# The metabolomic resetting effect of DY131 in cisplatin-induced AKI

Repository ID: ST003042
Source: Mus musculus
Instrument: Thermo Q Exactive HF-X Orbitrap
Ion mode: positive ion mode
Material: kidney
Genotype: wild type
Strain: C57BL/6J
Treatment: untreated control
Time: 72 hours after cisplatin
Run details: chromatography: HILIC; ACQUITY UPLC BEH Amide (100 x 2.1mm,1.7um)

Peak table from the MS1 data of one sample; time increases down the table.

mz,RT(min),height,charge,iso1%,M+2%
81.0,0.92,2.0e5,-,-,-
99.1,0.92,1.7e5,-,-,-
168.1,0.92,9.1e4,-,-,-
237.2,0.92,6.1e4,-,-,-
865.6,0.93,1.4e5,-,-,-
304.3,0.93,1.1e5,-,-,-
247.2,0.93,8.3e4,-,-,-
742.5,0.95,2.5e5,-,-,-
208.2,0.96,3.2e5,-,-,-
89.1,0.96,1.7e5,-,-,-
738.5,0.98,2.3e5,-,-,-
140.1,1.01,2.7e5,-,-,-
79.0,1.02,2.8e5,-,-,-
864.6,1.02,2.4e5,-,-,-
745.6,1.02,2.3e5,-,-,-
855.6,1.10,2.5e5,-,-,-
157.1,1.13,3.0e5,-,-,-
85.1,1.17,1.3e5,-,-,-
137.0,1.19,8.9e4,-,-,-
80.0,1.19,8.0e4,-,-,-
99.1,1.20,1.5e5,-,-,-
90.0,1.22,1.3e5,-,-,-
209.2,1.22,5.6e4,-,-,-
112.1,1.23,3.5e5,-,-,-
206.1,1.25,1.4e5,-,-,-
199.1,1.25,6.4e4,-,-,-
181.0,1.26,6.2e4,-,-,-
232.1,1.29,1.1e5,-,-,-
274.2,1.29,8.3e4,-,-,-
97.0,1.31,3.3e5,-,-,-
100.1,1.31,1.4e5,-,-,-
628.5,1.31,6.6e4,-,-,-
167.1,1.32,1.3e5,-,-,-
109.1,1.32,1.1e5,-,-,-
199.1,1.32,7.3e4,-,-,-
74.1,1.34,2.4e5,-,-,-
140.1,1.34,2.2e5,-,-,-
304.3,1.34,1.2e5,-,-,-
104.1,1.35,2.3e5,-,-,-
171.1,1.35,1.7e5,-,-,-
99.1,1.35,1.7e5,-,-,-
85.1,1.35,1.4e5,-,-,-
94.1,1.35,1.1e5,-,-,-
623.5,1.35,1.0e5,-,-,-
84.1,1.35,8.3e4,-,-,-
139.1,1.35,5.7e4,-,-,-
779.6,1.37,3.2e5,-,-,-
127.1,1.37,1.7e5,-,-,-
285.1,1.37,9.4e4,-,-,-
175.1,1.37,7.8e4,-,-,-
756.6,1.38,3.0e5,-,-,-
137.1,1.38,7.4e4,-,-,-
177.1,1.40,2.0e5,-,-,-
857.6,1.40,1.1e5,-,-,-
858.6,1.41,1.0e5,-,-,-
194.1,1.41,8.6e4,-,-,-
626.5,1.41,6.1e4,-,-,-
173.1,1.41,4.3e4,-,-,-
148.1,1.43,8.8e4,-,-,-
142.1,1.43,6.8e4,-,-,-
770.6,1.44,2.3e5,-,-,-
116.1,1.44,1.8e5,-,-,-
90.1,1.44,1.5e5,-,-,-
98.1,1.44,8.3e4,-,-,-
747.6,1.47,1.6e5,-,-,-
167.1,1.47,1.1e5,-,-,-
89.1,1.49,1.5e5,-,-,-
168.1,1.49,1.3e5,-,-,-
198.1,1.49,8.5e4,-,-,-
93.2,1.50,3.9e4,-,-,-
777.6,1.52,2.0e5,-,-,-
155.1,1.52,6.2e4,-,-,-
854.6,1.53,1.8e5,-,-,-
745.6,1.53,1.4e5,-,-,-
95.1,1.55,1.1e5,-,-,-
726.5,1.56,1.5e5,-,-,-
96.1,1.56,5.9e4,-,-,-
154.1,1.58,1.4e5,-,-,-
142.1,1.59,7.8e4,-,-,-
131.1,1.61,2.0e5,-,-,-
181.1,1.61,1.6e5,-,-,-
198.1,1.62,1.1e5,-,-,-
359.1,1.62,9.3e4,-,-,-
140.1,1.64,3.4e5,-,-,-
151.1,1.64,6.3e4,-,-,-
195.1,1.67,8.8e4,-,-,-
155.1,1.67,5.6e4,-,-,-
81.0,1.68,1.3e5,-,-,-
180.1,1.68,6.1e4,-,-,-
150.1,1.70,2.6e5,-,-,-
172.1,1.73,1.6e5,-,-,-
296.1,1.73,1.0e5,-,-,-
256.3,1.76,2.7e5,-,-,-
773.5,1.76,1.3e5,-,-,-
132.1,1.76,9.2e4,-,-,-
777.6,1.80,1.3e5,-,-,-
185.1,1.82,6.9e4,-,-,-
371.2,1.83,1.1e5,-,-,-
141.1,1.83,5.2e4,-,-,-
140.1,1.85,1.9e5,-,-,-
85.1,1.85,1.5e5,-,-,-
88.1,1.85,1.3e5,-,-,-
242.1,1.85,1.3e5,-,-,-
154.1,1.85,1.0e5,-,-,-
164.1,1.85,6.4e4,-,-,-
232.1,1.85,5.9e4,-,-,-
158.1,1.88,4.3e4,-,-,-
773.5,1.91,1.0e5,-,-,-
199.1,1.91,7.0e4,-,-,-
247.2,1.93,1.1e5,-,-,-
146.0,1.93,4.9e4,-,-,-
140.1,1.94,2.2e5,-,-,-
143.0,1.94,5.1e4,-,-,-
206.1,1.96,9.0e4,-,-,-
168.1,1.96,7.0e4,-,-,-
583.5,1.96,4.8e4,-,-,-
649.5,1.96,4.8e4,-,-,-
599.5,1.97,1.7e5,-,-,-
207.1,1.97,9.6e4,-,-,-
219.1,1.97,8.6e4,-,-,-
702.5,1.97,7.0e4,-,-,-
95.1,1.99,1.2e5,-,-,-
80.1,1.99,6.7e4,-,-,-
113.1,2.00,3.0e5,-,-,-
81.0,2.00,1.0e5,-,-,-
237.2,2.00,5.5e4,-,-,-
623.5,2.02,1.5e5,-,-,-
226.2,2.02,9.7e4,-,-,-
771.6,2.02,8.8e4,-,-,-
141.1,2.02,7.8e4,-,-,-
600.5,2.02,7.6e4,-,-,-
726.5,2.03,1.3e5,-,-,-
155.1,2.03,4.8e4,-,-,-
74.1,2.05,1.9e5,-,-,-
90.1,2.06,2.8e5,-,-,-
140.1,2.06,2.6e5,-,-,-
241.0,2.06,1.1e5,-,-,-
625.5,2.08,1.2e5,-,-,-
628.5,2.08,1.2e5,-,-,-
88.1,2.08,9.8e4,-,-,-
148.1,2.09,8.3e4,-,-,-
232.1,2.12,2.1e5,-,-,-
302.3,2.14,2.2e5,-,-,-
80.0,2.14,5.1e4,-,-,-
813.6,2.15,2.9e5,-,-,-
166.0,2.15,1.3e5,-,-,-
828.5,2.15,6.4e4,-,-,-
158.1,2.15,5.2e4,-,-,-
154.1,2.15,4.7e4,-,-,-
600.5,2.17,1.1e5,1,39,-
185.0,2.17,5.1e4,-,-,-
822.6,2.18,5.8e4,-,-,-
751.5,2.20,9.0e4,-,-,-
166.1,2.20,8.6e4,-,-,-
236.1,2.20,4.6e4,-,-,-
269.2,2.21,7.5e4,-,-,-
207.2,2.21,7.3e4,-,-,-
745.6,2.23,2.4e5,-,-,-
194.2,2.23,1.3e5,-,-,-
789.6,2.24,3.3e5,-,-,-
730.5,2.24,2.9e5,-,-,-
137.0,2.24,2.7e5,-,-,-
743.5,2.24,1.6e5,-,-,-
251.1,2.24,1.5e5,-,-,-
142.1,2.24,1.1e5,-,-,-
88.1,2.24,1.0e5,-,-,-
170.1,2.24,8.2e4,-,-,-
282.1,2.24,6.3e4,-,-,-
244.1,2.26,2.5e5,-,-,-
718.6,2.26,1.9e5,-,-,-
747.6,2.27,2.9e5,-,-,-
140.1,2.29,2.7e5,-,-,-
177.1,2.32,3.1e5,-,-,-
100.1,2.32,1.8e5,-,-,-
211.1,2.32,1.7e5,-,-,-
160.1,2.32,1.7e5,-,-,-
218.1,2.32,7.7e4,-,-,-
773.6,2.32,6.4e4,-,-,-
152.1,2.34,8.2e4,-,-,-
109.1,2.34,7.5e4,-,-,-
159.1,2.34,6.5e4,-,-,-
737.6,2.35,2.4e5,-,-,-
717.5,2.35,1.2e5,-,-,-
771.6,2.35,6.7e4,-,-,-
763.6,2.37,2.0e5,-,-,-
814.6,2.37,5.0e4,-,-,-
720.6,2.38,2.9e5,-,-,-
81.0,2.38,1.1e5,-,-,-
719.6,2.38,1.0e5,-,-,-
142.1,2.38,9.8e4,-,-,-
88.1,2.38,8.8e4,-,-,-
103.0,2.38,7.4e4,-,-,-
175.1,2.38,6.3e4,-,-,-
575.5,2.40,4.7e4,-,-,-
158.1,2.40,3.2e4,-,-,-
140.1,2.41,2.6e5,-,-,-
165.0,2.41,1.5e5,-,-,-
116.1,2.41,6.9e4,-,-,-
237.2,2.41,5.9e4,-,-,-
106.1,2.41,4.2e4,-,-,-
83.1,2.43,3.3e5,-,-,-
207.2,2.43,9.0e4,-,-,-
98.1,2.43,8.7e4,-,-,-
704.5,2.43,8.0e4,-,-,-
185.1,2.43,5.4e4,-,-,-
212.1,2.44,3.0e5,1,9,-
721.6,2.44,1.4e5,-,-,-
260.1,2.44,8.7e4,-,-,-
252.1,2.44,5.1e4,-,-,-
326.1,2.46,3.3e5,-,-,-
716.5,2.46,3.2e5,-,-,-
138.1,2.46,2.1e5,-,-,-
199.1,2.46,1.7e5,-,-,-
258.1,2.46,9.6e4,-,-,-
286.1,2.46,6.6e4,-,-,-
284.1,2.46,6.6e4,-,-,-
360.3,2.46,4.3e4,-,-,-
536.2,2.46,3.8e4,-,-,-
224.1,2.46,3.2e4,-,-,-
126.1,2.47,3.4e5,-,-,-
235.1,2.47,1.6e5,-,-,-
199.2,2.47,5.7e4,-,-,-
148.1,2.47,5.2e4,-,-,-
150.1,2.49,3.6e5,-,-,-
206.1,2.49,8.8e4,-,-,-
692.6,2.49,8.4e4,-,-,-
145.1,2.49,5.9e4,-,-,-
82.0,2.49,3.1e4,-,-,-
327.1,2.50,6.2e4,-,-,-
183.1,2.50,4.1e4,-,-,-
179.1,2.50,3.6e4,-,-,-
227.1,2.50,3.5e4,-,-,-
156.1,2.50,3.2e4,-,-,-
77.8,2.50,2.2e4,-,-,-
340.1,2.52,2.1e5,-,-,-
180.1,2.52,1.0e5,-,-,-
132.1,2.52,9.0e4,-,-,-
323.1,2.52,7.7e4,-,-,-
220.1,2.52,6.1e4,-,-,-
243.1,2.52,4.2e4,-,-,-
119.0,2.52,3.1e4,-,-,-
222.1,2.53,3.1e5,-,-,-
165.1,2.53,2.3e5,-,-,-
162.1,2.53,2.2e5,-,-,-
155.1,2.53,9.8e4,-,-,-
96.1,2.53,8.7e4,-,-,-
168.1,2.53,6.4e4,-,-,-
118.1,2.53,6.3e4,-,-,-
195.1,2.53,6.2e4,-,-,-
708.5,2.53,5.6e4,-,-,-
80.0,2.53,5.1e4,-,-,-
240.1,2.53,3.7e4,-,-,-
97.0,2.55,3.3e5,-,-,-
140.1,2.55,2.8e5,-,-,-
253.1,2.55,2.6e5,-,-,-
208.2,2.55,2.5e5,-,-,-
812.6,2.55,2.5e5,-,-,-
169.1,2.55,2.5e5,-,-,-
120.1,2.55,2.1e5,-,-,-
171.1,2.55,1.8e5,-,-,-
173.1,2.55,1.5e5,-,-,-
288.3,2.55,1.5e5,-,-,-
247.1,2.55,1.2e5,-,-,-
143.1,2.55,1.1e5,-,-,-
178.1,2.55,1.1e5,-,-,-
325.1,2.55,8.6e4,-,-,-
298.1,2.55,6.0e4,-,-,-
238.1,2.55,5.3e4,-,-,-
266.2,2.55,4.0e4,-,-,-
265.1,2.55,3.8e4,-,-,-
149.1,2.55,3.5e4,-,-,-
270.1,2.55,3.4e4,-,-,-
197.1,2.55,3.2e4,-,-,-
303.1,2.56,1.0e5,-,-,-
85.1,2.56,6.8e4,-,-,-
117.1,2.56,3.0e4,-,-,-
283.1,2.58,1.5e5,-,-,-
159.1,2.58,1.3e5,-,-,-
256.1,2.58,9.1e4,-,-,-
267.1,2.58,5.5e4,-,-,-
105.0,2.58,3.4e4,-,-,-
82.1,2.58,2.5e4,-,-,-
290.1,2.59,2.1e5,-,-,-
157.1,2.59,7.0e4,-,-,-
557.3,2.59,6.2e4,-,-,-
202.1,2.59,5.1e4,-,-,-
140.1,2.61,2.5e5,-,-,-
154.1,2.61,2.4e5,-,-,-
368.4,2.61,2.0e5,1,27,-
414.3,2.61,1.2e5,-,-,-
194.2,2.61,9.7e4,-,-,-
272.2,2.61,5.7e4,-,-,-
96.0,2.61,5.3e4,-,-,-
313.3,2.61,4.4e4,-,-,-
124.1,2.63,1.8e5,-,-,-
209.1,2.63,6.9e4,-,-,-
88.1,2.64,1.1e5,-,-,-
385.3,2.66,3.1e5,-,-,-
102.1,2.66,2.8e5,-,-,-
390.3,2.66,1.3e5,-,-,-
882.6,2.67,1.6e5,-,-,-
508.3,2.69,1.9e5,-,-,-
633.5,2.69,1.8e5,-,-,-
139.1,2.72,3.0e5,-,-,-
862.6,2.72,2.0e5,-,-,-
256.3,2.78,2.7e5,-,-,-
93.2,2.78,1.3e5,-,-,-
102.1,2.84,3.6e5,-,-,-
700.5,2.84,2.3e5,-,-,-
201.0,2.85,1.4e5,-,-,-
603.5,2.88,1.2e5,-,-,-
575.5,2.91,3.4e5,-,-,-
199.0,2.93,3.3e5,-,-,-
147.0,2.94,3.5e5,-,-,-
690.5,2.94,2.8e5,-,-,-
167.1,2.94,2.0e5,-,-,-
129.1,2.94,1.7e5,-,-,-
508.8,2.94,1.7e5,-,-,-
170.1,2.94,1.2e5,-,-,-
245.1,2.94,9.7e4,-,-,-
158.1,2.94,6.0e4,-,-,-
285.1,2.95,3.2e5,-,-,-
151.1,2.95,2.1e5,-,-,-
678.5,2.95,1.8e5,-,-,-
288.3,2.95,1.5e5,-,-,-
171.1,2.95,1.4e5,-,-,-
255.1,2.95,1.1e5,-,-,-
833.6,2.95,1.1e5,-,-,-
208.2,2.97,2.4e5,-,-,-
206.1,2.97,2.2e5,-,-,-
97.0,2.97,2.1e5,-,-,-
211.1,2.97,1.8e5,-,-,-
150.1,2.97,1.6e5,-,-,-
253.1,2.97,1.2e5,-,-,-
132.1,2.97,1.1e5,-,-,-
143.1,2.97,1.1e5,-,-,-
207.1,2.97,9.3e4,-,-,-
127.1,2.97,8.1e4,-,-,-
219.1,2.97,6.1e4,-,-,-
226.2,2.97,5.1e4,-,-,-
104.1,2.98,2.5e5,-,-,-
124.1,2.98,1.6e5,-,-,-
90.1,2.98,1.6e5,-,-,-
100.1,2.98,1.4e5,-,-,-
194.2,2.98,7.9e4,-,-,-
154.1,3.00,3.2e5,-,-,-
326.1,3.00,2.8e5,-,-,-
247.1,3.00,2.1e5,-,-,-
88.1,3.00,1.9e5,-,-,-
198.0,3.01,2.1e5,-,-,-
93.3,3.07,2.8e5,-,-,-
793.6,3.13,3.1e5,-,-,-
305.2,3.15,3.3e5,-,-,-
83.1,3.15,2.7e5,-,-,-
102.1,3.16,3.0e5,-,-,-
719.1,3.18,3.5e5,-,-,-
784.6,3.19,1.2e5,-,-,-
157.0,3.21,2.0e5,-,-,-
90.1,3.21,1.6e5,-,-,-
134.0,3.21,1.3e5,-,-,-
192.0,3.21,9.9e4,-,-,-
218.1,3.21,4.6e4,-,-,-
285.1,3.22,3.1e5,-,-,-
257.1,3.22,1.7e5,-,-,-
809.6,3.22,1.6e5,-,-,-
247.1,3.22,1.5e5,-,-,-
260.1,3.22,1.4e5,-,-,-
764.5,3.22,1.2e5,-,-,-
265.1,3.22,1.1e5,-,-,-
170.1,3.22,9.9e4,-,-,-
757.6,3.22,9.9e4,-,-,-
199.0,3.24,3.6e5,-,-,-
88.1,3.24,2.8e5,-,-,-
766.5,3.24,5.9e4,-,-,-
208.2,3.25,2.7e5,-,-,-
150.1,3.25,1.0e5,-,-,-
209.1,3.25,8.9e4,-,-,-
256.1,3.27,3.1e5,-,-,-
729.6,3.27,1.5e5,1,44,-
554.3,3.28,2.6e5,-,-,-
97.0,3.28,1.8e5,-,-,-
171.1,3.28,1.6e5,-,-,-
173.1,3.28,1.1e5,-,-,-
80.1,3.28,9.0e4,-,-,-
118.1,3.28,8.7e4,-,-,-
96.0,3.28,8.6e4,-,-,-
724.5,3.28,7.9e4,-,-,-
149.1,3.28,5.6e4,-,-,-
456.4,3.30,3.5e5,-,-,-
169.1,3.30,2.4e5,-,-,-
391.8,3.30,2.1e5,-,-,-
530.3,3.30,1.4e5,-,-,-
127.0,3.30,7.6e4,-,-,-
179.0,3.30,7.0e4,-,-,-
152.1,3.30,5.5e4,-,-,-
83.1,3.31,3.2e5,-,-,-
238.1,3.31,2.2e5,-,-,-
722.5,3.31,1.5e5,-,-,-
89.1,3.31,1.2e5,-,-,-
303.1,3.31,1.1e5,-,-,-
